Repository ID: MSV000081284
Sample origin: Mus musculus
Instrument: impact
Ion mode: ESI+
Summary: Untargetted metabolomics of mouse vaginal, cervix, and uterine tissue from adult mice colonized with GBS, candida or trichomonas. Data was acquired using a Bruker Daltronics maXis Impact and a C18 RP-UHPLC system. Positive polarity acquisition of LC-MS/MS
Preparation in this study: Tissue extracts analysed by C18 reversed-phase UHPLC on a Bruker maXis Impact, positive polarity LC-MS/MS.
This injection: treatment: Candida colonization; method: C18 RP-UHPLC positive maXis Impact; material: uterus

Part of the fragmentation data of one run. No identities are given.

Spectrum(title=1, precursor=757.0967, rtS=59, mass_to_charge=[136.073, 622.022, 644.010, 645.014, 646.042], y=[17, 9, 100, 16, 5])

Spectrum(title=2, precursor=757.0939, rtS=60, mass_to_charge=[136.074, 643.927, 644.009, 645.010], y=[33, 5, 100, 19])

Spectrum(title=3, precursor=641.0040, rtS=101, mass_to_charge=[518.001, 540.004, 562.005, 582.016, 583.013, 602.023, 603.021, 604.025, 622.026], y=[4, 5, 6, 14, 5, 100, 13, 4, 5])

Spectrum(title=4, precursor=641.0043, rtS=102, mass_to_charge=[518.002, 540.012, 562.010, 582.022, 602.021, 603.022, 637.980, 640.997], y=[7, 7, 7, 7, 100, 25, 7, 7])

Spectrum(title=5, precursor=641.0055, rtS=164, mass_to_charge=[539.999, 561.993, 582.017, 602.024, 602.977, 603.024, 622.023, 641.004], y=[5, 5, 10, 100, 5, 16, 7, 9])

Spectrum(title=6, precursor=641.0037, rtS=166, mass_to_charge=[102.093, 385.274, 540.014, 582.011, 602.022, 603.023, 622.035, 637.979, 640.998], y=[11, 9, 11, 12, 100, 24, 6, 6, 11])

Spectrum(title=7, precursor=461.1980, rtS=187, mass_to_charge=[89.064, 136.077, 459.183, 461.199], y=[4, 2, 36, 100])

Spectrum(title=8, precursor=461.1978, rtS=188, mass_to_charge=[102.092, 459.184, 461.198], y=[4, 49, 100])

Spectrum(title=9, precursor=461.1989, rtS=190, mass_to_charge=[102.093, 392.867, 459.181, 461.199], y=[4, 3, 10, 100])

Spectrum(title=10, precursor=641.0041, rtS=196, mass_to_charge=[70.069, 518.006, 539.995, 562.005, 582.015, 602.023, 603.023, 622.026, 638.274, 641.002], y=[6, 8, 6, 9, 17, 100, 15, 5, 7, 7])

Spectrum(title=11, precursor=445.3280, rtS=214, mass_to_charge=[123.116, 140.142, 141.147, 157.100, 170.108, 255.159, 288.174, 445.326], y=[12, 100, 14, 11, 8, 9, 6, 49])

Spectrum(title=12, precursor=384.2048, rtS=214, mass_to_charge=[89.059, 133.085, 331.216, 384.207], y=[10, 11, 18, 100])

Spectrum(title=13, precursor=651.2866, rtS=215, mass_to_charge=[622.022, 649.269, 651.285], y=[5, 24, 100])

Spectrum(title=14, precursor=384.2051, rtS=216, mass_to_charge=[72.082, 156.137, 178.120, 183.148, 184.152, 196.129, 205.131, 206.133], y=[3, 17, 21, 35, 4, 3, 100, 4])

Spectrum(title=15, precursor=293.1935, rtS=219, mass_to_charge=[72.083, 156.140, 171.064, 189.080, 193.075, 193.104, 193.123, 194.081, 202.128, 207.090, 212.094, 213.096, 230.105, 231.110, 248.116, 249.121, 257.115], y=[31, 5, 6, 6, 6, 5, 8, 4, 10, 12, 28, 5, 100, 6, 73, 8, 10])

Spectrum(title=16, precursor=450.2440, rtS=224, mass_to_charge=[89.060, 133.087, 155.067, 161.068, 202.108, 218.105, 258.102, 269.131, 276.109, 285.112, 341.233, 447.234, 447.738, 450.245], y=[6, 14, 10, 5, 5, 4, 5, 7, 7, 7, 5, 17, 13, 100])

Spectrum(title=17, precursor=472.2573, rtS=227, mass_to_charge=[89.062, 102.090, 133.092, 177.110, 196.093, 277.094, 403.195, 469.253, 469.753, 470.252, 472.259], y=[9, 7, 5, 6, 4, 5, 6, 19, 12, 9, 100])

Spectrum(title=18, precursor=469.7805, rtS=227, mass_to_charge=[89.061, 102.091, 202.109], y=[52, 100, 52])

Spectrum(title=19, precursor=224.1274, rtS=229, mass_to_charge=[108.044, 109.063, 110.099, 136.114, 137.095, 150.090, 152.106, 174.986, 176.979, 194.079, 194.988, 195.088, 196.089, 224.126], y=[5, 7, 8, 4, 5, 28, 13, 7, 5, 23, 5, 55, 5, 100])

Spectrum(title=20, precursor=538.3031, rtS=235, mass_to_charge=[89.061, 133.088, 535.239, 535.292, 535.778, 538.303], y=[10, 7, 9, 5, 5, 100])

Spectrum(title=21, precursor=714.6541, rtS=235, mass_to_charge=[70.068, 84.047, 84.083, 86.098, 102.057, 104.054, 110.073, 120.082, 129.103, 136.077, 149.076, 186.125, 187.144, 215.139, 243.082, 260.108, 373.192, 661.415], y=[21, 23, 27, 37, 20, 27, 19, 19, 100, 36, 26, 19, 41, 21, 14, 57, 22, 17])

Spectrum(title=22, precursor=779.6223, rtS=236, mass_to_charge=[70.069, 84.083, 86.098, 102.056, 104.055, 129.103, 136.077, 149.076, 186.124, 187.145, 201.124, 215.140, 260.107, 373.192, 661.415, 661.915, 725.939, 726.437], y=[22, 38, 45, 25, 33, 100, 47, 24, 30, 44, 19, 29, 87, 30, 25, 22, 36, 23])

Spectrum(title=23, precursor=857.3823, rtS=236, mass_to_charge=[84.083, 86.099, 102.057, 104.055, 129.103, 136.077, 149.075, 187.145, 215.140, 260.108, 373.193, 661.417, 725.934, 726.440, 789.985, 790.482, 854.012, 854.513], y=[18, 32, 25, 36, 80, 20, 32, 34, 23, 100, 39, 20, 36, 28, 28, 31, 20, 19])

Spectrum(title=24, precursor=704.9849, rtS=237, mass_to_charge=[84.047, 84.083, 86.099, 102.057, 104.054, 110.072, 120.082, 129.103, 136.077, 149.076, 186.126, 187.144, 201.123, 215.141, 260.108, 300.121, 373.194, 604.391], y=[18, 46, 41, 25, 21, 22, 17, 100, 41, 25, 21, 33, 16, 26, 50, 16, 19, 19])

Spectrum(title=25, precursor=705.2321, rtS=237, mass_to_charge=[84.047, 84.083, 86.099, 102.057, 104.055, 110.072, 129.104, 136.077, 157.098, 187.144, 201.126, 215.140, 260.108, 373.194, 604.387, 644.016, 668.915, 669.419], y=[21, 35, 41, 15, 20, 18, 100, 28, 15, 41, 16, 26, 50, 15, 18, 17, 21, 15])

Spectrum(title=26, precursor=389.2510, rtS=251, mass_to_charge=[202.106, 245.149, 297.490, 307.486, 317.490, 327.499, 389.251], y=[6, 4, 11, 6, 4, 4, 100])

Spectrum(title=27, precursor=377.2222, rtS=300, mass_to_charge=[143.096, 331.217, 375.206, 377.219], y=[5, 5, 16, 100])

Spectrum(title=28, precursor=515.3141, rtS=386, mass_to_charge=[86.098, 104.108, 146.981, 184.073, 216.978, 313.274, 314.276, 415.221, 459.249, 460.251, 478.328, 515.314], y=[6, 44, 17, 4, 2, 21, 3, 2, 100, 14, 6, 4])

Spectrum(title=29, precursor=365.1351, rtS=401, mass_to_charge=[91.057, 93.072, 105.070, 119.085, 122.097, 129.071, 131.085, 133.101, 134.097, 146.095, 157.100, 160.112, 169.100, 174.125, 175.137, 216.174, 288.195, 365.135], y=[21, 24, 38, 46, 51, 19, 46, 27, 23, 41, 20, 30, 19, 23, 28, 26, 32, 100])

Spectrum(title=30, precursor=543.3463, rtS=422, mass_to_charge=[86.098, 104.108, 146.981, 184.073, 341.305, 342.309, 487.280, 488.283, 506.360, 543.345], y=[5, 38, 16, 2, 18, 2, 100, 15, 4, 4])

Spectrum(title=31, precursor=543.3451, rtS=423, mass_to_charge=[86.099, 104.108, 146.982, 184.074, 341.304, 342.305, 477.231, 487.279, 488.283, 506.361, 543.346], y=[6, 37, 18, 2, 19, 3, 2, 100, 16, 4, 2])

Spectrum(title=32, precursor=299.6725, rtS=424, mass_to_charge=[86.098, 104.108, 112.992, 124.999, 130.997, 136.931, 149.012, 154.943, 162.946, 172.950, 180.957, 184.073, 190.965, 198.969, 210.965, 216.976, 228.977, 246.985], y=[11, 66, 22, 19, 20, 28, 32, 28, 10, 33, 15, 100, 11, 22, 27, 31, 41, 15])

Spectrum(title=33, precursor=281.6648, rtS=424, mass_to_charge=[86.100, 104.107, 112.992, 124.999, 131.001, 136.933, 139.032, 149.020, 154.941, 167.023, 172.954, 180.955, 184.073, 185.073, 190.964, 198.966, 216.973, 228.978], y=[12, 44, 34, 16, 16, 11, 12, 12, 17, 11, 23, 22, 100, 11, 31, 21, 25, 22])

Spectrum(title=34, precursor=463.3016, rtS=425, mass_to_charge=[184.074, 377.189, 463.303], y=[6, 6, 100])

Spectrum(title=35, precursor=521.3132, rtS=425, mass_to_charge=[86.098, 104.108, 125.000, 184.073, 185.075, 258.110, 341.306, 506.360], y=[4, 23, 5, 100, 3, 3, 5, 5])

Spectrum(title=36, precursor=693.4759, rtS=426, mass_to_charge=[104.106, 184.073, 226.952, 311.295, 341.304, 511.355, 513.357, 689.891, 690.398, 693.477], y=[1, 24, 1, 5, 2, 1, 2, 1, 1, 100])

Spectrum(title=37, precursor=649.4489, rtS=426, mass_to_charge=[104.109, 124.999, 184.073, 185.076, 286.992, 364.252, 646.406, 647.405, 649.450], y=[1, 1, 33, 2, 1, 1, 2, 2, 100])

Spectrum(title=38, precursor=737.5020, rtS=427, mass_to_charge=[184.074, 341.307, 477.360, 546.353, 734.566, 737.506], y=[100, 4, 5, 3, 4, 69])

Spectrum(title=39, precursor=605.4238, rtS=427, mass_to_charge=[104.107, 133.080, 184.073, 185.075, 341.306, 342.312, 343.317, 463.311, 464.310, 465.355, 473.306, 477.230, 487.279, 495.243, 506.298, 546.359, 561.277, 605.424], y=[2, 1, 11, 1, 2, 1, 1, 1, 1, 1, 1, 1, 3, 1, 1, 1, 1, 100])

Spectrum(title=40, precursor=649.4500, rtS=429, mass_to_charge=[167.979, 184.073, 341.302, 463.307, 466.236, 511.369, 512.361, 587.295, 646.392, 649.451], y=[2, 56, 5, 4, 2, 3, 2, 3, 2, 100])

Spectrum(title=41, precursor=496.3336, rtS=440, mass_to_charge=[90.978, 184.073, 455.318, 496.331], y=[6, 19, 5, 100])

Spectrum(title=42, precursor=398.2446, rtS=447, mass_to_charge=[159.121, 184.072, 331.220, 396.227, 398.246], y=[3, 4, 4, 4, 100])

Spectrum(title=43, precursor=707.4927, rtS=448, mass_to_charge=[184.073, 185.076, 311.302, 341.301, 705.485, 707.492], y=[11, 1, 1, 1, 1, 100])

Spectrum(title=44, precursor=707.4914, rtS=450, mass_to_charge=[104.108, 184.042, 184.073, 185.077, 707.493], y=[3, 4, 81, 7, 100])

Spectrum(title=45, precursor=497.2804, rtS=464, mass_to_charge=[80.951, 158.963, 184.074, 441.214, 442.222, 497.279], y=[3, 7, 8, 24, 8, 100])

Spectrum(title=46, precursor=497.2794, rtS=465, mass_to_charge=[90.978, 158.965, 184.074, 185.077, 385.156, 441.220, 442.219, 497.280], y=[3, 4, 13, 3, 3, 27, 11, 100])

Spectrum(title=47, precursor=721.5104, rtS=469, mass_to_charge=[184.073, 185.076, 373.213, 519.266, 718.431, 721.509], y=[42, 5, 3, 2, 2, 100])

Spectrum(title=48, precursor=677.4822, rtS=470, mass_to_charge=[184.073, 311.299, 353.259, 426.318, 491.373, 675.411, 677.483], y=[16, 1, 1, 1, 1, 1, 100])

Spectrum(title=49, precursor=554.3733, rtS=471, mass_to_charge=[184.074, 299.197, 340.318, 417.318, 447.296, 551.634, 554.373], y=[6, 3, 2, 2, 1, 2, 100])

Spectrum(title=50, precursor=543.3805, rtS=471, mass_to_charge=[117.092, 123.042, 175.131, 313.199, 331.208, 371.232, 389.254, 447.292, 448.301, 487.278, 505.336, 506.354, 541.313], y=[68, 33, 50, 32, 59, 40, 76, 45, 33, 33, 100, 33, 96])

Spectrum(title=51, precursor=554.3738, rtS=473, mass_to_charge=[104.108, 125.000, 184.072, 216.919, 340.319, 426.322, 552.378, 554.373], y=[4, 2, 9, 2, 3, 2, 3, 100])

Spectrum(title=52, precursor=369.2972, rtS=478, mass_to_charge=[311.293, 312.297, 369.297], y=[14, 4, 100])

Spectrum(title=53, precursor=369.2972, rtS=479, mass_to_charge=[311.294, 312.296, 341.193, 369.297], y=[36, 8, 5, 100])

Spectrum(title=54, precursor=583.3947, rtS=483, mass_to_charge=[177.110, 184.076, 323.146, 325.210, 371.230, 447.295, 558.021, 581.327, 583.395], y=[1, 2, 1, 1, 1, 1, 2, 1, 100])

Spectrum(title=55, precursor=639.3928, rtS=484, mass_to_charge=[184.072, 637.323, 637.375, 639.392], y=[8, 3, 14, 100])

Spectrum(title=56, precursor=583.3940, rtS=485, mass_to_charge=[133.086, 337.207, 389.253, 505.345, 519.258, 558.012, 581.464, 583.394], y=[1, 1, 1, 1, 2, 1, 1, 100])

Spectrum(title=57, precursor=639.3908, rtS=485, mass_to_charge=[184.070, 473.180, 637.376, 639.393], y=[5, 5, 19, 100])

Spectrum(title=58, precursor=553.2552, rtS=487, mass_to_charge=[339.219, 419.183, 550.374, 550.625, 551.636, 553.256], y=[9, 10, 5, 12, 9, 100])

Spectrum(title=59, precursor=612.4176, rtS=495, mass_to_charge=[184.075, 216.928, 612.415], y=[4, 2, 100])

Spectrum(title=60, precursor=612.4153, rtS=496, mass_to_charge=[184.073, 389.249, 609.376, 612.416], y=[1, 2, 1, 100])

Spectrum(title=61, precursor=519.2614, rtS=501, mass_to_charge=[184.073, 459.253, 515.385, 516.397, 517.394, 519.263], y=[1, 1, 1, 11, 3, 100])

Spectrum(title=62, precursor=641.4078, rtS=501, mass_to_charge=[301.211, 311.294, 556.373, 638.378, 638.461, 639.282, 639.393, 641.409], y=[2, 1, 2, 4, 2, 1, 25, 100])

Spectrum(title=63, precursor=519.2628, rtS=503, mass_to_charge=[184.077, 516.395, 517.377, 519.262], y=[2, 12, 3, 100])

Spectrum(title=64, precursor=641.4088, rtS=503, mass_to_charge=[146.982, 184.074, 638.389, 639.394, 641.410], y=[1, 2, 2, 26, 100])

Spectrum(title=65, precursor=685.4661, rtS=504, mass_to_charge=[184.072, 311.294, 312.294, 317.211, 335.222, 398.364, 399.361, 519.278, 682.638, 683.378, 683.444, 683.642, 685.464], y=[8, 44, 9, 3, 4, 18, 8, 3, 27, 2, 5, 12, 100])

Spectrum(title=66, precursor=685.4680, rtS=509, mass_to_charge=[184.074, 311.295, 312.299, 317.208, 333.209, 347.184, 353.227, 373.234, 390.225, 398.361, 399.364, 682.635, 683.442, 683.645, 685.465], y=[10, 58, 11, 3, 2, 2, 4, 3, 3, 23, 9, 26, 6, 12, 100])

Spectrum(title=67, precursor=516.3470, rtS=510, mass_to_charge=[514.309, 516.349], y=[93, 100])

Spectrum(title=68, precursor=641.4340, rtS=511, mass_to_charge=[184.073, 283.258, 389.249, 447.289, 505.335, 621.729, 639.330, 639.392, 641.435], y=[1, 1, 1, 1, 1, 1, 1, 9, 100])

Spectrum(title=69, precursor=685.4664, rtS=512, mass_to_charge=[184.075, 311.295, 312.298, 313.299, 327.227, 337.275, 398.362, 399.367, 682.638, 683.455, 683.635, 685.465], y=[8, 62, 19, 4, 11, 4, 20, 10, 32, 6, 15, 100])

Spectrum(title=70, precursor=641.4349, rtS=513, mass_to_charge=[117.091, 184.071, 216.921, 233.177, 354.337, 447.294, 505.333, 621.077, 621.410, 622.427, 638.376, 639.393, 641.434], y=[1, 1, 1, 1, 1, 1, 1, 1, 1, 1, 1, 6, 100])

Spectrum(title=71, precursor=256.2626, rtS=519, mass_to_charge=[69.072, 70.067, 81.072, 83.087, 84.083, 95.088, 96.085, 97.103, 98.098, 126.129, 140.145, 224.235, 238.251, 239.258, 256.262], y=[4, 11, 2, 15, 24, 3, 2, 6, 9, 3, 2, 4, 19, 3, 100])

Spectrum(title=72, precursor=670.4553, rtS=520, mass_to_charge=[117.092, 157.121, 175.133, 184.072, 226.948, 311.299, 447.294, 667.421, 668.420, 670.458], y=[3, 2, 3, 8, 4, 3, 3, 6, 4, 100])

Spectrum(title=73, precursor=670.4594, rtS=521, mass_to_charge=[175.131, 184.070, 283.264, 311.292, 447.291, 667.418, 668.375, 668.433, 668.621, 670.456], y=[1, 2, 1, 2, 2, 2, 1, 2, 1, 100])

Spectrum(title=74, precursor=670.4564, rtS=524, mass_to_charge=[117.090, 175.128, 184.074, 226.950, 283.256, 311.301, 312.296, 389.247, 447.292, 448.298, 505.334, 621.418, 667.418, 670.456], y=[1, 1, 2, 1, 1, 1, 1, 1, 1, 1, 1, 1, 1, 100])
